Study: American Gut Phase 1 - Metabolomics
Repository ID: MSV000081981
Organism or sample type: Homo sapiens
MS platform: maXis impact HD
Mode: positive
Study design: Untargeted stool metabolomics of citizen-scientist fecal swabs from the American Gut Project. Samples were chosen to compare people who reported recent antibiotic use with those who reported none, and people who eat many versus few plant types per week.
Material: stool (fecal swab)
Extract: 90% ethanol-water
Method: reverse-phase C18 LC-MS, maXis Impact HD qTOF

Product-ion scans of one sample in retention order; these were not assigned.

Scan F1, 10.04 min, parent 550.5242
109.1034,3.4 125.1326,3.0 185.1547,3.1 233.1443,3.1 252.2674,9.9 253.2775,3.2 264.2688,100.0 265.2742,12.6 266.2713,3.9 268.2619,5.7 276.2656,3.1 278.2123,3.3 278.2791,5.5 279.2929,3.9 282.2833,9.8 283.2817,3.4 284.2869,4.3 300.2877,5.1 388.3176,5.3 514.5040,5.1 516.5233,3.2 532.5104,56.6 533.5176,16.0 534.5243,22.0 535.5236,6.1 547.3559,4.7 548.4861,5.2 550.5238,3.1

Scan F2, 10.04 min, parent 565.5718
80.0604,7.0 86.0958,6.4 93.0701,6.2 125.1193,7.3 147.1160,7.7 201.1607,6.2 204.1082,7.7 233.2176,6.2 251.1762,7.3 251.2569,8.6 252.2731,6.6 262.1009,6.2 262.2525,100.0 263.2615,7.3 264.2696,43.5 265.2676,7.7 280.2715,11.6 282.2732,21.1 283.2628,9.0 310.3124,36.0 327.3397,27.0 341.3438,6.8 381.3481,5.9 508.5095,13.2 523.4689,6.4 528.5175,10.5 546.5247,53.9 547.5311,17.8 553.5784,7.0 562.3273,18.7 562.5207,54.7 563.3237,6.8 563.3699,13.6 563.4332,6.6 563.5189,41.3 565.5651,38.5

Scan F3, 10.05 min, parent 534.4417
96.0858,1.5 154.1205,3.5 174.1144,4.8 183.8198,2.2 185.1084,6.2 186.1138,10.8 187.1243,15.9 197.1077,6.3 198.1139,4.2 199.1231,5.0 201.1738,1.6 207.0405,1.6 213.1394,4.5 215.1720,1.8 227.1570,1.7 244.1316,2.4 264.2732,2.6 265.2744,1.6 266.2794,1.7 281.2865,1.9 282.2802,6.0 294.2789,1.7 348.3620,1.4 349.1810,2.2 381.3234,13.7 382.3343,5.7 383.3416,16.5 384.3435,4.2 520.5059,1.4 531.3082,5.3 531.3592,5.1 531.3976,1.7 532.3171,3.7 532.3859,3.0 532.5027,1.9 534.4421,100.0

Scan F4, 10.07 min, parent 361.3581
81.0699,10.7 109.0766,7.7 315.0787,6.1 323.2031,6.9 359.2101,5.0 359.3691,7.7 361.3601,100.0

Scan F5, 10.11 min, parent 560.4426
99.0804,8.3 103.1330,6.7 109.1006,4.6 123.0911,5.1 147.0911,4.2 147.1149,8.6 185.1341,3.9 245.1521,4.9 257.2460,8.8 264.2659,3.7 308.2368,6.5 311.2972,6.2 312.2974,4.4 361.3676,3.7 415.2197,4.4 434.3068,4.9 443.4464,5.8 457.2711,3.9 483.2957,4.9 503.3711,4.2 504.3888,3.7 515.3057,6.2 516.3802,5.6 541.3498,5.8 546.5386,8.3 557.3795,5.3 557.4316,7.9 557.4700,11.3 557.5251,4.2 558.3898,6.2 558.5029,13.2 560.4455,100.0

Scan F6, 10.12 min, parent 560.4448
87.0451,9.6 111.1138,3.7 124.0890,4.4 139.1656,8.0 146.0905,5.5 147.1274,5.0 165.0910,4.1 213.1682,3.6 251.1879,4.1 262.2408,4.1 278.2385,3.3 279.2878,3.1 281.2935,3.1 282.2741,3.7 300.2954,3.3 309.3160,4.6 341.1942,3.6 345.2210,5.0 363.2579,4.2 387.2390,4.9 389.1945,5.2 405.3120,4.6 447.2479,3.3 458.2898,6.0 493.0020,3.7 515.2962,4.6 515.3261,11.4 516.9530,3.6 541.4743,5.2 542.4821,3.7 546.5306,7.0 556.4286,4.4 557.5074,7.8 558.4274,11.2 558.4772,4.2 560.4403,100.0

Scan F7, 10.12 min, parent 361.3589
122.0829,5.9 123.0923,13.7 137.1009,5.9 166.0713,7.0 224.0825,4.1 331.1372,3.5 341.3686,3.5 343.3595,4.8 359.1939,4.8 359.2930,3.7 361.3580,100.0

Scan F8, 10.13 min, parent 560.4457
87.0445,10.3 88.0508,6.9 102.1296,6.1 133.0993,8.0 262.2542,9.3 264.2715,8.0 287.0020,7.7 295.0992,5.8 307.2724,11.1 316.1808,4.8 334.3208,9.3 337.6786,5.3 371.2400,5.3 383.2713,6.4 409.3338,5.3 412.9429,7.4 433.0762,9.5 447.3734,5.3 459.3073,6.1 467.2641,8.0 473.2653,7.4 486.4391,6.1 508.7745,6.1 515.3257,13.5 541.2997,6.9 546.5298,17.8 552.9852,5.6 553.8603,8.0 556.2020,5.0 557.3893,8.5 557.4434,10.3 557.5085,14.6 558.3548,6.4 558.4788,7.4 558.5357,11.1 560.4449,100.0

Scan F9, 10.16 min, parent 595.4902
93.0699,8.3 97.0977,9.2 111.1199,7.6 119.0883,6.9 121.1009,5.9 137.1289,7.9 152.1100,6.3 165.0886,7.9 243.2562,13.5 270.2664,11.2 284.3060,11.6 310.3135,7.9 316.2657,6.3 445.3071,7.6 445.3882,8.3 458.4284,8.9 538.5182,5.9 539.5007,6.3 574.5384,5.3 575.5385,5.6 577.8076,6.9 592.5799,18.8 593.3429,6.3 593.4318,5.9 593.4889,15.5 593.5308,7.3 593.6098,5.3 595.4949,100.0

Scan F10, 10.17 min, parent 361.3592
123.0906,8.7 153.0635,5.6 163.0784,3.1 168.1105,4.0 237.9110,3.1 283.1897,3.4 301.1673,3.1 316.2443,8.3 326.1780,2.9 346.3435,6.5 359.1943,2.9 359.2761,4.5 359.3156,4.3 361.3604,100.0

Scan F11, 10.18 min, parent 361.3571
91.0527,3.1 92.9120,4.3 122.0768,2.9 123.0918,10.7 135.0910,2.9 198.0298,3.6 225.1630,6.0 294.3132,3.6 335.3488,2.7 344.2874,4.0 346.2623,4.0 359.2906,6.4 359.3569,2.9 361.3567,100.0

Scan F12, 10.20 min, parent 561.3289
115.0720,3.9 137.0586,4.5 147.1129,3.6 165.0903,14.9 180.1359,4.7 230.1918,4.2 259.2413,3.4 264.2757,4.2 272.2102,3.8 276.2312,3.6 278.2846,5.2 279.2315,4.4 282.3043,4.2 300.2967,4.1 310.3137,5.5 315.2472,4.9 399.3493,3.6 414.9870,4.2 429.3657,4.7 445.2415,3.8 457.2622,4.5 469.3160,3.8 499.4536,6.4 515.3100,5.5 516.3410,5.0 518.4781,4.4 523.1183,6.6 546.4782,3.8 548.5327,11.8 548.5815,6.7 558.3813,4.1 558.4303,4.1 559.3283,15.4 559.3830,100.0 559.5185,16.8 561.3228,84.5

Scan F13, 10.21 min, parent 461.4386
85.1021,7.4 89.0576,4.9 187.1237,4.2 226.0364,5.8 226.9452,4.5 234.8384,7.4 252.1345,5.8 277.2827,5.4 307.2734,5.8 317.1146,5.6 334.2121,4.0 415.3568,3.8 459.2534,3.8 459.9283,6.0 461.4318,100.0

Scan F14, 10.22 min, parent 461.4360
133.0853,19.3 138.1272,8.4 166.1236,7.8 189.1738,8.1 284.1972,6.9 314.9893,7.5 315.2664,5.9 373.3454,7.2 383.3455,7.8 422.9764,6.2 461.4333,100.0

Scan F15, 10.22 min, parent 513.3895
119.0052,12.0 126.1323,11.6 149.1332,9.3 177.1104,8.4 188.0596,10.7 230.2089,11.1 235.2186,10.2 247.2388,11.6 256.1959,8.9 265.2478,7.6 266.2519,12.4 273.0737,7.6 283.1817,8.9 285.1920,7.1 296.2194,11.6 309.2731,15.6 328.2056,8.0 402.3753,9.3 447.9962,9.3 464.4235,13.8 469.3165,19.6 494.3103,12.0 499.4531,10.2 510.3758,8.4 510.4464,12.4 510.5241,11.1 511.1365,9.3 511.3206,9.3 511.4060,8.0 511.4782,8.4 513.3882,100.0

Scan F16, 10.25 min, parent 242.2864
85.1008,11.0 128.1004,1.9 142.1602,1.7 178.9027,1.6 186.2219,1.9 242.2845,100.0

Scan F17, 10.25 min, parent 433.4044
85.0285,34.9 85.1030,6.0 95.0825,5.1 98.9822,41.5 112.1191,9.4 113.0535,8.5 116.9931,16.5 121.1066,8.5 125.1304,6.2 163.1100,9.4 165.0966,6.5 221.1357,5.1 221.1924,6.0 269.1754,6.8 273.0642,9.4 274.1599,6.8 319.1895,6.5 347.2875,6.2 371.1938,7.1 372.3600,5.1 389.2548,6.8 393.3658,6.2 415.2426,11.4 418.1994,6.5 431.2523,13.1 431.3312,7.4 431.3956,5.1 433.4070,100.0

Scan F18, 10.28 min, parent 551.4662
83.0888,11.2 118.0879,7.6 123.0716,8.2 157.1017,6.8 172.1328,7.9 177.1668,7.1 195.0486,7.4 206.1398,9.0 212.1304,6.8 212.8826,9.5 221.1350,7.1 245.1895,6.8 254.2919,10.1 256.2614,10.4 266.2831,44.1 268.2675,29.4 268.3109,6.8 270.2758,8.4 284.2939,19.9 285.3006,13.1 288.2652,7.1 291.2327,7.9 310.1182,7.1 516.5136,15.3 519.5531,7.6 530.8928,6.8 534.4190,15.5 534.5246,100.0 535.5262,18.3 536.5325,27.8 537.5446,9.3 548.4470,7.9 548.5103,9.5 549.2918,7.9 549.3424,8.4 551.4664,57.8

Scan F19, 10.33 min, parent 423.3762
95.0857,7.3 146.9853,4.9 161.1341,4.7 173.1062,12.0 174.1146,5.9 175.1197,4.5 186.1183,14.6 187.1202,23.9 199.1299,6.1 200.1194,4.7 205.1866,8.5 308.2324,4.9 325.2757,4.7 331.1131,4.9 379.2953,8.7 381.1415,4.9 381.3229,8.2 390.2914,4.5 408.3599,5.4 421.2371,16.7 423.3742,100.0

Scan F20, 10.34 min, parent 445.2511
129.1230,14.7 140.0422,31.4 165.0932,19.2 178.0867,14.1 199.0772,11.5 203.0894,14.7 223.0593,18.6 241.1185,18.6 283.1720,14.1 341.1685,10.9 353.2310,14.7 362.9749,12.8 399.2324,53.8 401.2478,14.7 431.7305,11.5 443.3020,100.0 443.3368,55.1 443.4123,10.3

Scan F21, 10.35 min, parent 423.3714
107.0863,4.1 149.1277,4.6 165.0927,3.2 171.0938,6.0 186.1171,8.3 187.1244,19.5 188.1231,7.3 193.1633,4.2 196.1331,8.5 200.1298,8.5 205.1726,4.1 213.1336,3.7 223.1113,5.3 228.0267,3.9 240.1532,4.1 243.0972,3.5 271.2108,3.5 321.1350,4.1 359.2028,2.8 359.3803,3.5 397.2560,3.5 421.1835,7.1 421.2178,6.2 421.3153,7.3 423.3711,100.0

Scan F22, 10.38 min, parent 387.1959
148.0953,9.1 165.0932,8.8 233.7453,10.0 257.2245,8.2 280.2996,7.6 303.1476,5.3 329.1577,7.0 341.1893,23.2 342.1701,4.7 371.2164,11.4 385.1845,8.5 385.2640,32.0 385.3529,12.9 387.1987,100.0

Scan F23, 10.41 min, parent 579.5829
87.0432,10.4 196.0973,5.2 264.2713,28.6 266.2884,8.4 270.2842,5.2 280.2875,5.2 282.2775,22.2 283.2616,7.7 292.3048,9.9 303.3127,11.9 313.3179,5.4 323.3107,5.9 324.3257,19.5 325.3287,11.6 341.3531,100.0 342.3599,35.3 352.3611,5.4 369.3887,8.4 370.3813,4.9 438.4160,5.4 471.4171,4.9 522.5254,7.7 523.5578,7.4 536.4816,5.9 537.5400,6.7 542.5278,6.9 559.3226,6.4 560.5483,17.8 562.5585,10.4 563.4976,4.9 563.5635,9.4 576.5392,59.3 577.3877,8.6 577.4730,7.7 577.5346,34.1 579.5898,92.3

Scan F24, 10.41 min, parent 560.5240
155.0902,3.7 169.0123,4.0 169.1370,3.3 175.1285,3.9 178.1162,2.3 237.0005,2.6 255.1562,3.2 270.2713,2.3 273.2910,2.8 282.2772,3.5 358.9547,2.6 417.2185,3.9 423.7865,2.7 440.2518,2.6 459.1635,3.4 469.3033,2.4 501.8561,2.9 515.3134,12.1 515.5125,3.1 522.1129,2.7 522.3033,3.7 526.2045,2.1 526.4919,2.6 539.5523,6.6 540.5733,2.3 557.4000,2.1 557.4657,4.9 558.4119,2.7 558.5235,2.7 558.5696,3.8 560.5217,100.0

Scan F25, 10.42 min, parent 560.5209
118.0938,1.8 133.0891,2.4 168.0770,1.5 234.0804,1.6 267.2862,3.8 280.3026,1.6 282.9344,1.4 345.3282,2.1 457.2790,3.4 478.1896,1.6 503.0017,1.4 503.2859,2.3 515.3212,6.2 519.9672,1.4 528.7475,2.4 539.3613,3.1 552.2981,2.4 552.3456,1.4 557.4780,2.1 557.5561,2.3 558.3783,3.9 558.8774,1.9 558.9479,2.1 560.5215,100.0

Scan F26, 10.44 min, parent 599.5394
87.0459,24.8 89.0595,20.9 95.0838,18.6 109.1004,15.5 115.0783,26.4 133.0844,20.2 135.1150,41.9 147.1152,17.8 161.1199,30.2 185.1324,36.4 201.1621,17.1 203.1797,17.1 227.1859,14.7 230.1988,21.7 243.2100,20.9 287.1284,29.5 293.2959,17.1 313.3326,17.8 314.2459,17.8 321.2650,14.7 322.2603,23.3 358.2711,22.5 397.2215,18.6 429.3709,23.3 457.4053,15.5 485.4286,15.5 488.4160,16.3 503.3257,19.4 561.0030,24.0 571.0078,17.1 581.4385,30.2 581.5266,100.0 582.5392,45.7 596.3600,16.3 597.3315,20.2 597.9163,23.3

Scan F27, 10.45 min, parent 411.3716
81.0321,4.4 121.0987,3.2 123.1138,3.5 171.0897,2.9 172.1082,5.7 173.0990,3.8 174.1155,4.9 185.1080,3.5 186.1181,9.4 187.1251,35.5 188.1243,2.8 199.1056,6.9 200.1355,6.6 212.1295,4.0 214.1473,2.8 301.1451,2.4 338.3524,3.2 349.1966,2.4 395.2845,2.4 396.3594,6.5 400.0142,2.4 409.2169,2.5 411.3748,100.0

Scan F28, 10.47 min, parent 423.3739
94.9363,7.8 134.0894,6.0 165.0884,5.0 172.1008,5.2 186.1181,11.8 187.1243,52.5 195.1182,6.2 199.1250,6.2 200.1368,15.3 214.1579,7.2 217.1203,5.8 223.1054,6.6 227.1989,5.4 377.3296,3.9 407.3193,3.5 408.3499,4.3 421.1197,5.8 421.3762,3.5 423.3754,100.0

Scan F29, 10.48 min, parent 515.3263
180.1149,80.6 228.2358,86.1 286.1346,66.7 316.1425,61.1 355.3415,63.9 365.1327,72.3 470.3197,100.0 471.2674,66.7 507.4215,47.2 512.3771,58.3 512.5095,63.9 513.2348,69.5 513.3299,52.8

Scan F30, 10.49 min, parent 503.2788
166.1222,6.1 210.1259,3.4 211.2063,5.6 232.1142,5.0 283.2448,3.0 346.1362,4.3 377.0989,4.7 455.3348,4.5 457.2970,4.5 458.2710,3.0 500.3549,7.4 501.3405,6.3 501.4133,6.0 503.2838,100.0

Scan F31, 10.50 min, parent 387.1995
313.1651,6.5 341.1906,18.9 342.2069,6.2 358.3266,9.5 384.2773,8.6 385.2525,7.8 385.3675,8.6 387.1994,100.0
